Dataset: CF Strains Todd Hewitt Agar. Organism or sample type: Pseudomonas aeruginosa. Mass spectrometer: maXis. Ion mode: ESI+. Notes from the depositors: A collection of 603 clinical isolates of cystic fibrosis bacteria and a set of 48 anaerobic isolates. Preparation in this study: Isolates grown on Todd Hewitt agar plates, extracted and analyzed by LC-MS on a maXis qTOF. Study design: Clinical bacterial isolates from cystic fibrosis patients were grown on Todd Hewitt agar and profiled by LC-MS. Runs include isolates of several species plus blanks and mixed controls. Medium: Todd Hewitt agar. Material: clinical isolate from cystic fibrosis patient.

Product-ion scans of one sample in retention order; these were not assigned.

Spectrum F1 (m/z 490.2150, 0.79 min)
| m/z | rel. int. |
| ---: | ---: |
| 129.064 | 17 |
| 141.098 | 10 |
| 145.097 | 8 |
| 171.076 | 19 |
| 189.086 | 26 |
| 190.089 | 15 |
| 203.101 | 100 |
| 204.104 | 9 |
| 217.080 | 59 |
| 218.084 | 8 |
| 227.066 | 9 |
| 242.112 | 12 |
| 274.137 | 18 |
| 312.120 | 8 |

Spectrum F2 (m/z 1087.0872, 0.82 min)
| m/z | rel. int. |
| ---: | ---: |
| 103.097 | 5 |
| 165.104 | 5 |
| 166.087 | 24 |
| 167.089 | 4 |
| 253.113 | 4 |
| 340.194 | 4 |
| 343.199 | 11 |
| 365.178 | 5 |
| 512.196 | 8 |
| 850.284 | 4 |
| 876.045 | 4 |
| 922.007 | 100 |
| 923.013 | 19 |
| 924.007 | 9 |

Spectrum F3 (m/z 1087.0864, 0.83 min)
| m/z | rel. int. |
| ---: | ---: |
| 166.086 | 23 |
| 703.210 | 3 |
| 921.925 | 5 |
| 922.006 | 100 |
| 922.829 | 5 |
| 923.010 | 34 |
| 923.862 | 6 |
| 924.000 | 3 |

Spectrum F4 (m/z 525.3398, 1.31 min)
| m/z | rel. int. |
| ---: | ---: |
| 119.091 | 19 |
| 147.105 | 13 |
| 173.100 | 15 |
| 173.126 | 15 |
| 174.077 | 13 |
| 181.134 | 13 |
| 221.147 | 13 |
| 223.837 | 14 |
| 230.144 | 14 |
| 244.124 | 23 |
| 244.164 | 43 |
| 297.096 | 19 |
| 341.219 | 100 |
| 343.232 | 15 |

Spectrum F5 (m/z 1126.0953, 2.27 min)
| m/z | rel. int. |
| ---: | ---: |
| 144.078 | 11 |
| 170.063 | 15 |
| 188.070 | 61 |
| 189.073 | 17 |
| 205.095 | 100 |
| 206.098 | 18 |
| 227.072 | 14 |
| 397.094 | 11 |
| 443.291 | 13 |
| 527.148 | 11 |
| 580.249 | 18 |
| 815.547 | 11 |
| 922.005 | 21 |
| 1086.854 | 13 |

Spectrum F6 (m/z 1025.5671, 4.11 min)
| m/z | rel. int. |
| ---: | ---: |
| 274.101 | 17 |
| 360.183 | 25 |
| 373.162 | 28 |
| 430.716 | 14 |
| 571.257 | 16 |
| 583.322 | 16 |
| 607.860 | 18 |
| 664.294 | 14 |
| 781.463 | 31 |
| 782.469 | 31 |
| 827.432 | 92 |
| 828.428 | 22 |
| 829.444 | 39 |
| 1025.571 | 100 |

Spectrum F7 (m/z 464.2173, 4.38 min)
| m/z | rel. int. |
| ---: | ---: |
| 104.054 | 18 |
| 129.103 | 13 |
| 147.083 | 12 |
| 229.151 | 15 |
| 328.158 | 12 |
| 352.161 | 12 |
| 358.141 | 15 |
| 373.666 | 13 |
| 407.675 | 100 |
| 408.180 | 32 |
| 409.172 | 19 |
| 415.177 | 12 |
| 432.145 | 12 |
| 464.213 | 28 |

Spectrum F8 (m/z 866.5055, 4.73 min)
| m/z | rel. int. |
| ---: | ---: |
| 195.121 | 10 |
| 215.134 | 12 |
| 259.026 | 11 |
| 263.140 | 12 |
| 341.221 | 11 |
| 345.686 | 10 |
| 360.192 | 100 |
| 361.190 | 18 |
| 405.717 | 21 |
| 459.263 | 16 |
| 565.830 | 11 |
| 626.388 | 11 |
| 775.074 | 11 |
| 784.801 | 11 |

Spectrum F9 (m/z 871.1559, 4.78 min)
| m/z | rel. int. |
| ---: | ---: |
| 227.103 | 18 |
| 230.107 | 12 |
| 305.932 | 13 |
| 324.058 | 14 |
| 344.182 | 100 |
| 345.181 | 30 |
| 360.191 | 43 |
| 361.185 | 30 |
| 453.255 | 17 |
| 455.264 | 15 |
| 472.241 | 13 |
| 583.331 | 31 |
| 585.309 | 13 |
| 653.361 | 29 |

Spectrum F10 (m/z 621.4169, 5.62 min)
| m/z | rel. int. |
| ---: | ---: |
| 120.078 | 16 |
| 180.204 | 13 |
| 218.116 | 17 |
| 238.120 | 14 |
| 302.939 | 13 |
| 319.032 | 13 |
| 335.076 | 15 |
| 374.231 | 13 |
| 383.358 | 14 |
| 429.694 | 13 |
| 444.980 | 13 |
| 535.056 | 12 |
| 591.765 | 15 |
| 621.417 | 100 |

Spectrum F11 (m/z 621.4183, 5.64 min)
| m/z | rel. int. |
| ---: | ---: |
| 134.929 | 13 |
| 192.849 | 10 |
| 240.133 | 9 |
| 254.183 | 11 |
| 279.040 | 9 |
| 282.969 | 11 |
| 283.009 | 9 |
| 350.894 | 10 |
| 426.978 | 9 |
| 436.944 | 9 |
| 480.479 | 10 |
| 534.963 | 9 |
| 545.656 | 9 |
| 621.416 | 100 |

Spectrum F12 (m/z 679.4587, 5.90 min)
| m/z | rel. int. |
| ---: | ---: |
| 110.070 | 12 |
| 118.088 | 12 |
| 149.006 | 12 |
| 151.006 | 12 |
| 171.076 | 10 |
| 233.179 | 11 |
| 348.267 | 10 |
| 392.823 | 10 |
| 453.188 | 10 |
| 460.933 | 13 |
| 499.154 | 12 |
| 516.508 | 10 |
| 518.217 | 11 |
| 679.459 | 100 |

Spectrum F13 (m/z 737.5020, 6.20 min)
| m/z | rel. int. |
| ---: | ---: |
| 246.143 | 12 |
| 255.151 | 11 |
| 272.835 | 14 |
| 348.850 | 12 |
| 422.104 | 11 |
| 437.195 | 52 |
| 438.198 | 22 |
| 438.291 | 16 |
| 462.937 | 10 |
| 536.892 | 11 |
| 592.989 | 15 |
| 638.085 | 11 |
| 734.963 | 11 |
| 737.503 | 100 |

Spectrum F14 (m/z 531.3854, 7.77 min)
| m/z | rel. int. |
| ---: | ---: |
| 89.060 | 7 |
| 111.078 | 7 |
| 151.007 | 8 |
| 176.065 | 13 |
| 233.146 | 10 |
| 242.037 | 7 |
| 315.943 | 9 |
| 321.979 | 10 |
| 343.910 | 8 |
| 352.214 | 9 |
| 419.368 | 12 |
| 446.184 | 8 |
| 529.474 | 10 |
| 531.386 | 100 |

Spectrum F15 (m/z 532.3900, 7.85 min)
| m/z | rel. int. |
| ---: | ---: |
| 131.005 | 28 |
| 140.083 | 33 |
| 151.005 | 26 |
| 171.099 | 33 |
| 172.058 | 37 |
| 175.035 | 30 |
| 179.176 | 28 |
| 211.095 | 30 |
| 246.140 | 27 |
| 333.883 | 29 |
| 403.274 | 28 |
| 435.005 | 28 |
| 476.990 | 26 |
| 532.389 | 100 |

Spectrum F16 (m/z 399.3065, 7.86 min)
| m/z | rel. int. |
| ---: | ---: |
| 97.987 | 9 |
| 99.078 | 15 |
| 136.049 | 9 |
| 202.038 | 10 |
| 208.121 | 13 |
| 213.104 | 8 |
| 258.860 | 8 |
| 286.195 | 12 |
| 336.689 | 11 |
| 343.236 | 10 |
| 347.247 | 12 |
| 354.235 | 13 |
| 379.301 | 10 |
| 399.303 | 100 |

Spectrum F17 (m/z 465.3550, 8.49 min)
| m/z | rel. int. |
| ---: | ---: |
| 102.091 | 9 |
| 111.034 | 10 |
| 132.964 | 10 |
| 135.001 | 6 |
| 146.972 | 7 |
| 162.918 | 6 |
| 224.066 | 6 |
| 233.149 | 7 |
| 304.883 | 6 |
| 312.089 | 6 |
| 328.321 | 7 |
| 368.353 | 11 |
| 463.307 | 7 |
| 465.355 | 100 |

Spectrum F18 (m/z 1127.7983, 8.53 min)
| m/z | rel. int. |
| ---: | ---: |
| 155.067 | 11 |
| 311.012 | 13 |
| 337.153 | 10 |
| 356.052 | 10 |
| 396.092 | 11 |
| 433.335 | 11 |
| 445.159 | 12 |
| 465.354 | 100 |
| 466.359 | 25 |
| 467.367 | 11 |
| 486.252 | 10 |
| 537.085 | 10 |
| 679.427 | 11 |
| 864.854 | 11 |

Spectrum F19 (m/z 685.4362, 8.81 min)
| m/z | rel. int. |
| ---: | ---: |
| 131.987 | 7 |
| 157.124 | 7 |
| 163.017 | 7 |
| 226.959 | 7 |
| 250.967 | 7 |
| 268.812 | 8 |
| 294.880 | 7 |
| 302.825 | 7 |
| 406.086 | 8 |
| 495.015 | 7 |
| 511.155 | 9 |
| 529.319 | 9 |
| 683.372 | 7 |
| 685.440 | 100 |

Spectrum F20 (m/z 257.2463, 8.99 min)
| m/z | rel. int. |
| ---: | ---: |
| 48.053 | 16 |
| 117.059 | 17 |
| 121.038 | 14 |
| 128.048 | 14 |
| 132.044 | 12 |
| 143.949 | 15 |
| 144.078 | 17 |
| 146.057 | 12 |
| 170.033 | 14 |
| 172.068 | 14 |
| 175.060 | 100 |
| 175.091 | 15 |
| 186.071 | 18 |
| 188.067 | 24 |

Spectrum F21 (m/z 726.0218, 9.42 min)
| m/z | rel. int. |
| ---: | ---: |
| 117.093 | 18 |
| 175.133 | 15 |
| 186.124 | 18 |
| 215.143 | 16 |
| 233.175 | 30 |
| 273.203 | 21 |
| 291.224 | 13 |
| 360.741 | 12 |
| 663.437 | 11 |
| 685.433 | 100 |
| 686.433 | 86 |
| 686.496 | 25 |
| 687.433 | 13 |
| 720.788 | 12 |

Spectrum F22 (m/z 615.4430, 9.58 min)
| m/z | rel. int. |
| ---: | ---: |
| 102.105 | 15 |
| 135.003 | 16 |
| 137.018 | 13 |
| 197.079 | 13 |
| 200.130 | 13 |
| 300.060 | 13 |
| 355.078 | 13 |
| 366.279 | 12 |
| 374.097 | 13 |
| 401.233 | 12 |
| 428.286 | 14 |
| 569.463 | 13 |
| 588.886 | 14 |
| 615.446 | 100 |

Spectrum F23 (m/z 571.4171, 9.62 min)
| m/z | rel. int. |
| ---: | ---: |
| 109.100 | 9 |
| 176.076 | 9 |
| 184.894 | 10 |
| 192.940 | 10 |
| 204.103 | 9 |
| 206.882 | 10 |
| 334.992 | 10 |
| 386.904 | 10 |
| 427.081 | 9 |
| 490.725 | 10 |
| 539.114 | 9 |
| 568.495 | 10 |
| 569.406 | 11 |
| 571.418 | 100 |

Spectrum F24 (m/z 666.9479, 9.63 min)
| m/z | rel. int. |
| ---: | ---: |
| 87.045 | 100 |
| 132.101 | 27 |
| 200.120 | 81 |
| 203.127 | 52 |
| 258.157 | 28 |
| 287.182 | 32 |
| 308.245 | 29 |
| 319.199 | 29 |
| 606.415 | 27 |
| 663.450 | 40 |
| 664.394 | 37 |
| 664.448 | 35 |
| 664.945 | 27 |
| 665.415 | 29 |

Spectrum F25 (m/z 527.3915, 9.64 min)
| m/z | rel. int. |
| ---: | ---: |
| 192.890 | 9 |
| 243.109 | 10 |
| 256.225 | 14 |
| 272.166 | 10 |
| 292.233 | 9 |
| 293.172 | 11 |
| 314.122 | 9 |
| 353.214 | 10 |
| 357.280 | 12 |
| 388.239 | 11 |
| 509.148 | 10 |
| 525.396 | 10 |
| 525.534 | 9 |
| 527.393 | 100 |

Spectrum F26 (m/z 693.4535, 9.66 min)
| m/z | rel. int. |
| ---: | ---: |
| 115.090 | 8 |
| 176.062 | 9 |
| 189.134 | 8 |
| 211.054 | 8 |
| 211.103 | 7 |
| 451.118 | 7 |
| 481.141 | 8 |
| 505.344 | 15 |
| 551.501 | 15 |
| 656.997 | 8 |
| 681.429 | 7 |
| 691.157 | 8 |
| 691.432 | 15 |
| 693.455 | 100 |

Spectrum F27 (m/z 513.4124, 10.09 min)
| m/z | rel. int. |
| ---: | ---: |
| 120.086 | 7 |
| 133.090 | 7 |
| 155.139 | 7 |
| 162.048 | 7 |
| 176.068 | 7 |
| 181.080 | 9 |
| 184.886 | 8 |
| 256.262 | 12 |
| 283.257 | 9 |
| 319.781 | 7 |
| 371.165 | 7 |
| 466.069 | 7 |
| 474.839 | 7 |
| 513.413 | 100 |

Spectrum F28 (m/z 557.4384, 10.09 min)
| m/z | rel. int. |
| ---: | ---: |
| 184.885 | 10 |
| 189.102 | 9 |
| 190.040 | 8 |
| 204.129 | 9 |
| 269.870 | 9 |
| 283.822 | 11 |
| 337.960 | 12 |
| 401.240 | 9 |
| 415.193 | 9 |
| 443.203 | 9 |
| 472.943 | 10 |
| 488.301 | 10 |
| 504.203 | 9 |
| 557.439 | 100 |

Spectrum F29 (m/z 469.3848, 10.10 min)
| m/z | rel. int. |
| ---: | ---: |
| 123.041 | 9 |
| 172.107 | 6 |
| 215.137 | 6 |
| 236.026 | 8 |
| 264.051 | 7 |
| 280.736 | 6 |
| 283.166 | 6 |
| 311.082 | 7 |
| 388.360 | 7 |
| 407.412 | 7 |
| 427.297 | 8 |
| 467.379 | 14 |
| 467.555 | 8 |
| 469.385 | 100 |

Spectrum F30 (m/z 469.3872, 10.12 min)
| m/z | rel. int. |
| ---: | ---: |
| 162.907 | 5 |
| 233.106 | 4 |
| 285.291 | 5 |
| 311.096 | 4 |
| 355.077 | 4 |
| 356.078 | 6 |
| 376.114 | 4 |
| 413.316 | 5 |
| 427.304 | 5 |
| 434.889 | 4 |
| 461.740 | 4 |
| 467.204 | 4 |
| 467.331 | 4 |
| 469.385 | 100 |

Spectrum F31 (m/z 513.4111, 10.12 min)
| m/z | rel. int. |
| ---: | ---: |
| 256.279 | 11 |
| 273.163 | 11 |
| 274.268 | 11 |
| 274.295 | 14 |
| 290.827 | 12 |
| 344.980 | 10 |
| 366.164 | 10 |
| 443.257 | 12 |
| 448.799 | 10 |
| 466.339 | 10 |
| 469.159 | 11 |
| 510.058 | 12 |
| 511.833 | 12 |
| 513.412 | 100 |

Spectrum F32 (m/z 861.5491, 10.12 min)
| m/z | rel. int. |
| ---: | ---: |
| 163.110 | 26 |
| 415.174 | 80 |
| 416.186 | 25 |
| 471.237 | 100 |
| 472.246 | 43 |
| 527.299 | 70 |
| 528.308 | 47 |
| 563.224 | 22 |
| 581.237 | 58 |
| 583.357 | 25 |
| 584.361 | 18 |
| 637.303 | 23 |
| 676.350 | 29 |
| 732.423 | 25 |

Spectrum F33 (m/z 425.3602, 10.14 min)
| m/z | rel. int. |
| ---: | ---: |
| 113.098 | 10 |
| 123.114 | 10 |
| 128.947 | 8 |
| 134.074 | 9 |
| 172.825 | 12 |
| 178.123 | 8 |
| 185.121 | 8 |
| 215.184 | 9 |
| 220.034 | 9 |
| 297.174 | 10 |
| 391.914 | 8 |
| 419.095 | 7 |
| 423.309 | 7 |
| 425.359 | 100 |

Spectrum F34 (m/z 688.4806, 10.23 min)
| m/z | rel. int. |
| ---: | ---: |
| 133.072 | 16 |
| 183.208 | 21 |
| 190.903 | 25 |
| 255.284 | 16 |
| 290.140 | 24 |
| 295.183 | 15 |
| 308.144 | 15 |
| 496.821 | 16 |
| 572.393 | 20 |
| 628.453 | 23 |
| 685.438 | 19 |
| 685.545 | 17 |
| 686.448 | 27 |
| 688.476 | 100 |

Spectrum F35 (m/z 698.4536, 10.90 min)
| m/z | rel. int. |
| ---: | ---: |
| 133.102 | 43 |
| 206.131 | 45 |
| 215.143 | 43 |
| 229.148 | 43 |
| 315.001 | 42 |
| 351.856 | 57 |
| 381.248 | 40 |
| 404.073 | 45 |
| 496.170 | 51 |
| 531.420 | 45 |
| 572.327 | 48 |
| 652.842 | 45 |
| 679.440 | 84 |
| 698.446 | 100 |

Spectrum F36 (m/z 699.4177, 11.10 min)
| m/z | rel. int. |
| ---: | ---: |
| 117.090 | 15 |
| 145.084 | 17 |
| 148.040 | 17 |
| 158.963 | 38 |
| 184.888 | 13 |
| 221.109 | 13 |
| 226.943 | 18 |
| 257.079 | 16 |
| 300.970 | 13 |
| 341.202 | 15 |
| 521.136 | 14 |
| 589.302 | 13 |
| 645.363 | 24 |
| 699.413 | 100 |

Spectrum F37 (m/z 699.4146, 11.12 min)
| m/z | rel. int. |
| ---: | ---: |
| 117.087 | 14 |
| 172.977 | 15 |
| 175.130 | 11 |
| 176.068 | 11 |
| 205.102 | 12 |
| 231.098 | 12 |
| 274.875 | 13 |
| 311.826 | 12 |
| 353.809 | 11 |
| 413.878 | 15 |
| 430.300 | 11 |
| 633.453 | 12 |
| 696.483 | 11 |
| 699.416 | 100 |

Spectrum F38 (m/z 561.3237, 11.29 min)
| m/z | rel. int. |
| ---: | ---: |
| 87.042 | 19 |
| 172.032 | 21 |
| 226.954 | 22 |
| 281.286 | 22 |
| 282.277 | 33 |
| 309.322 | 20 |
| 310.306 | 25 |
| 457.280 | 35 |
| 525.844 | 21 |
| 558.417 | 19 |
| 559.379 | 63 |
| 559.513 | 87 |
| 559.611 | 20 |
| 561.328 | 100 |

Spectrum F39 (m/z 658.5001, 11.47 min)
| m/z | rel. int. |
| ---: | ---: |
| 158.968 | 9 |
| 162.061 | 9 |
| 218.918 | 13 |
| 225.080 | 9 |
| 226.948 | 12 |
| 227.093 | 9 |
| 272.973 | 9 |
| 434.254 | 9 |
| 546.379 | 16 |
| 547.378 | 11 |
| 549.180 | 9 |
| 601.674 | 9 |
| 656.488 | 18 |
| 658.496 | 100 |

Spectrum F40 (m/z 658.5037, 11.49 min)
| m/z | rel. int. |
| ---: | ---: |
| 133.084 | 17 |
| 176.064 | 24 |
| 216.921 | 25 |
| 225.079 | 23 |
| 253.869 | 16 |
| 282.147 | 21 |
| 284.809 | 21 |
| 425.029 | 17 |
| 438.295 | 18 |
| 545.350 | 26 |
| 546.383 | 25 |
| 547.386 | 29 |
| 656.484 | 18 |
| 658.506 | 100 |

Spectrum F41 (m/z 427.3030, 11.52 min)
| m/z | rel. int. |
| ---: | ---: |
| 107.964 | 12 |
| 135.003 | 16 |
| 163.047 | 14 |
| 175.029 | 12 |
| 184.894 | 12 |
| 191.031 | 13 |
| 218.131 | 11 |
| 261.062 | 12 |
| 261.123 | 11 |
| 311.293 | 13 |
| 320.280 | 15 |
| 376.859 | 15 |
| 383.234 | 15 |
| 427.304 | 100 |

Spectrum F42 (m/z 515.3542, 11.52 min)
| m/z | rel. int. |
| ---: | ---: |
| 104.973 | 11 |
| 158.962 | 11 |
| 175.954 | 14 |
| 176.036 | 13 |
| 184.888 | 12 |
| 210.048 | 18 |
| 234.882 | 12 |
| 265.073 | 13 |
| 283.256 | 11 |
| 284.261 | 11 |
| 469.322 | 16 |
| 473.299 | 12 |
| 513.405 | 22 |
| 515.352 | 100 |

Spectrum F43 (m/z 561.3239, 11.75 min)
| m/z | rel. int. |
| ---: | ---: |
| 132.987 | 14 |
| 142.023 | 14 |
| 175.965 | 14 |
| 282.293 | 12 |
| 299.302 | 14 |
| 300.073 | 12 |
| 365.217 | 13 |
| 418.997 | 13 |
| 515.315 | 19 |
| 519.290 | 14 |
| 548.328 | 14 |
| 559.379 | 63 |
| 559.513 | 46 |
| 561.326 | 100 |

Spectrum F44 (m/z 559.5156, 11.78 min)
| m/z | rel. int. |
| ---: | ---: |
| 83.085 | 30 |
| 87.045 | 24 |
| 148.032 | 22 |
| 158.959 | 33 |
| 172.026 | 26 |
| 204.060 | 26 |
| 269.029 | 24 |
| 286.033 | 33 |
| 286.814 | 24 |
| 288.935 | 25 |
| 315.007 | 25 |
| 355.174 | 37 |
| 557.492 | 29 |
| 559.513 | 100 |

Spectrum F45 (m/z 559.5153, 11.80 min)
| m/z | rel. int. |
| ---: | ---: |
| 90.980 | 17 |
| 176.063 | 30 |
| 194.018 | 17 |
| 216.926 | 21 |
| 226.948 | 17 |
| 229.219 | 22 |
| 233.112 | 16 |
| 288.011 | 17 |
| 300.022 | 18 |
| 357.155 | 29 |
| 479.338 | 17 |
| 515.314 | 27 |
| 515.475 | 16 |
| 559.515 | 100 |

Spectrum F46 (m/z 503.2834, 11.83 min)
| m/z | rel. int. |
| ---: | ---: |
| 148.107 | 15 |
| 162.049 | 27 |
| 176.064 | 33 |
| 181.951 | 17 |
| 184.878 | 17 |
| 252.876 | 18 |
| 293.996 | 16 |
| 371.162 | 15 |
| 399.236 | 17 |
| 443.350 | 16 |
| 457.270 | 18 |
| 500.297 | 16 |
| 501.385 | 16 |
| 503.283 | 100 |

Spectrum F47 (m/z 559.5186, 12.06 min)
| m/z | rel. int. |
| ---: | ---: |
| 107.964 | 12 |
| 205.076 | 11 |
| 216.919 | 15 |
| 217.242 | 13 |
| 226.950 | 23 |
| 262.938 | 16 |
| 273.207 | 11 |
| 284.912 | 26 |
| 303.999 | 11 |
| 353.787 | 14 |
| 371.261 | 12 |
| 385.229 | 12 |
| 427.163 | 12 |
| 559.515 | 100 |

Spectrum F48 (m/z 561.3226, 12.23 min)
| m/z | rel. int. |
| ---: | ---: |
| 90.975 | 27 |
| 142.949 | 14 |
| 158.962 | 28 |
| 218.921 | 21 |
| 316.915 | 15 |
| 361.198 | 16 |
| 374.931 | 15 |
| 515.313 | 25 |
| 517.294 | 20 |
| 537.052 | 16 |
| 559.308 | 15 |
| 559.379 | 25 |
| 559.518 | 100 |
| 561.323 | 83 |

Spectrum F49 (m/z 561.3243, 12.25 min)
| m/z | rel. int. |
| ---: | ---: |
| 140.076 | 12 |
| 162.051 | 10 |
| 198.085 | 11 |
| 218.917 | 17 |
| 226.821 | 11 |
| 279.150 | 12 |
| 333.150 | 12 |
| 369.077 | 10 |
| 371.223 | 11 |
| 515.317 | 15 |
| 517.341 | 11 |
| 559.378 | 24 |
| 559.515 | 42 |
| 561.324 | 100 |

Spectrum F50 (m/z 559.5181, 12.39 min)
| m/z | rel. int. |
| ---: | ---: |
| 158.962 | 41 |
| 162.046 | 36 |
| 162.971 | 25 |
| 176.065 | 43 |
| 216.923 | 23 |
| 218.916 | 31 |
| 226.953 | 55 |
| 254.139 | 27 |
| 357.147 | 37 |
| 393.277 | 25 |
| 515.214 | 25 |
| 515.319 | 29 |
| 557.434 | 34 |
| 559.516 | 100 |

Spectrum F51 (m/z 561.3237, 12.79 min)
| m/z | rel. int. |
| ---: | ---: |
| 226.946 | 15 |
| 227.018 | 18 |
| 270.260 | 23 |
| 281.289 | 16 |
| 385.376 | 17 |
| 470.323 | 18 |
| 490.733 | 15 |
| 515.317 | 26 |
| 515.410 | 21 |
| 527.522 | 16 |
| 536.352 | 15 |
| 559.377 | 61 |
| 559.514 | 41 |
| 561.319 | 100 |

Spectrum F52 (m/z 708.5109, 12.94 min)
| m/z | rel. int. |
| ---: | ---: |
| 336.927 | 13 |
| 350.154 | 14 |
| 369.115 | 13 |
| 495.263 | 58 |
| 496.263 | 19 |
| 550.668 | 13 |
| 551.325 | 77 |
| 552.326 | 25 |
| 553.382 | 13 |
| 607.387 | 86 |
| 608.394 | 30 |
| 663.448 | 100 |
| 664.454 | 36 |
| 705.486 | 15 |

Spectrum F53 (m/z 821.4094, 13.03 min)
| m/z | rel. int. |
| ---: | ---: |
| 143.101 | 12 |
| 154.121 | 9 |
| 154.158 | 11 |
| 156.135 | 16 |
| 199.981 | 9 |
| 216.168 | 10 |
| 229.144 | 9 |
| 298.973 | 10 |
| 350.243 | 10 |
| 389.235 | 10 |
| 685.438 | 100 |
| 686.439 | 45 |
| 687.435 | 23 |
| 688.057 | 12 |

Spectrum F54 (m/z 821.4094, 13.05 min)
| m/z | rel. int. |
| ---: | ---: |
| 144.081 | 6 |
| 156.140 | 8 |
| 157.082 | 10 |
| 158.158 | 6 |
| 159.154 | 5 |
| 161.018 | 6 |
| 255.154 | 6 |
| 480.933 | 6 |
| 522.146 | 6 |
| 685.436 | 100 |
| 686.442 | 31 |
| 687.444 | 14 |
| 726.455 | 8 |
| 756.953 | 6 |

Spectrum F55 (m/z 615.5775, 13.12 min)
| m/z | rel. int. |
| ---: | ---: |
| 158.958 | 10 |
| 175.027 | 10 |
| 176.072 | 10 |
| 216.921 | 18 |
| 216.958 | 9 |
| 226.951 | 21 |
| 294.913 | 11 |
| 338.959 | 10 |
| 341.173 | 10 |
| 386.131 | 11 |
| 445.814 | 9 |
| 611.880 | 10 |
| 613.338 | 13 |
| 615.581 | 100 |

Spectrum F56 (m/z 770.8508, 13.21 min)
| m/z | rel. int. |
| ---: | ---: |
| 90.974 | 12 |
| 158.961 | 9 |
| 158.988 | 10 |
| 226.950 | 100 |
| 270.977 | 8 |
| 294.934 | 15 |
| 298.023 | 12 |
| 344.866 | 11 |
| 362.924 | 37 |
| 430.913 | 28 |
| 431.922 | 11 |
| 432.910 | 12 |
| 556.848 | 8 |
| 566.894 | 14 |

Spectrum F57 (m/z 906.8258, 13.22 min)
| m/z | rel. int. |
| ---: | ---: |
| 124.091 | 9 |
| 158.941 | 10 |
| 162.067 | 10 |
| 226.949 | 100 |
| 242.286 | 28 |
| 294.934 | 12 |
| 362.927 | 65 |
| 430.912 | 56 |
| 498.900 | 28 |
| 566.890 | 23 |
| 577.538 | 9 |
| 607.389 | 13 |
| 634.875 | 12 |
| 635.880 | 10 |
